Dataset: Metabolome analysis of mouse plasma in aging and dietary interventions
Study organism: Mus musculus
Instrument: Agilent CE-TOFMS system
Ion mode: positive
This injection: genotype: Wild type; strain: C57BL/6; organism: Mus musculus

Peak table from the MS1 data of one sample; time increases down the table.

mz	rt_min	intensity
67.219	7.23	3.0e3
55.037	7.24	1.0e4
66.592	7.24	4.6e3
311.254	7.25	4.3e3
487.366	7.25	2.7e3
165.014	7.25	2.6e3
197.229	7.26	2.3e3
183.210	7.27	2.3e3
67.162	7.28	3.3e3
66.813	7.29	3.7e3
66.676	7.32	4.1e3
93.054	7.33	4.9e3
66.917	7.33	3.5e3
67.370	7.34	2.3e3
64.018	7.35	2.3e3
116.996	7.36	5.0e3
311.260	7.37	4.4e3
203.078	7.37	3.1e3
83.149	7.37	2.6e3
66.253	7.38	7.7e3
413.323	7.38	3.6e3
325.271	7.38	3.5e3
66.024	7.40	8.7e3
64.020	7.42	2.4e3
457.352	7.43	3.0e3
66.898	7.44	3.4e3
93.051	7.45	5.3e3
385.290	7.45	2.7e3
158.089	7.48	3.1e3
67.002	7.48	3.0e3
66.690	7.49	4.2e3
68.021	7.50	4.1e3
487.357	7.50	2.9e3
68.017	7.52	4.0e3
66.028	7.53	8.6e3
413.330	7.53	3.0e3
101.013	7.53	2.6e3
66.024	7.54	9.0e3
66.399	7.55	5.9e3
129.033	7.56	1.0e4
66.676	7.57	4.3e3
197.229	7.57	2.3e3
68.075	7.58	2.6e3
385.290	7.58	2.3e3
297.238	7.60	2.9e3
55.037	7.62	9.9e3
116.996	7.63	4.8e3
165.021	7.64	2.3e3
151.094	7.65	5.0e3
297.245	7.65	2.7e3
93.091	7.66	5.1e3
65.911	7.69	1.0e4
66.742	7.69	3.8e3
288.254	7.70	6.4e3
68.018	7.70	3.8e3
316.286	7.73	3.0e3
183.210	7.73	2.4e3
66.160	7.74	1.3e4
311.260	7.74	3.9e3
251.073	7.74	2.7e3
125.039	7.74	2.6e3
205.196	7.75	7.9e3
182.037	7.75	2.7e3
66.024	7.76	8.6e3
129.029	7.77	9.8e3
68.023	7.77	3.7e3
203.078	7.77	2.5e3
67.502	7.79	2.3e3
165.013	7.80	4.4e3
179.029	7.80	3.4e3
195.018	7.82	7.3e3
98.011	7.82	2.7e3
149.022	7.85	1.2e4
155.050	7.85	9.7e3
443.432	7.85	5.8e3
113.032	7.85	4.2e3
167.040	7.86	1.1e4
941.065	7.86	9.2e3
82.030	7.86	8.0e3
115.047	7.86	7.1e3
96.050	7.86	3.2e3
873.561	7.86	2.8e3
862.063	7.86	2.4e3
108.995	7.87	1.3e4
669.040	7.87	1.2e4
737.049	7.87	9.5e3
805.049	7.87	8.8e3
95.054	7.87	6.9e3
861.727	7.87	4.9e3
101.030	7.87	4.9e3
952.406	7.87	3.9e3
635.534	7.87	3.6e3
997.743	7.87	3.3e3
52.999	7.87	3.0e3
941.580	7.87	3.0e3
771.546	7.87	3.0e3
839.556	7.87	2.8e3
793.727	7.87	2.7e3
907.402	7.87	2.6e3
669.548	7.87	2.5e3
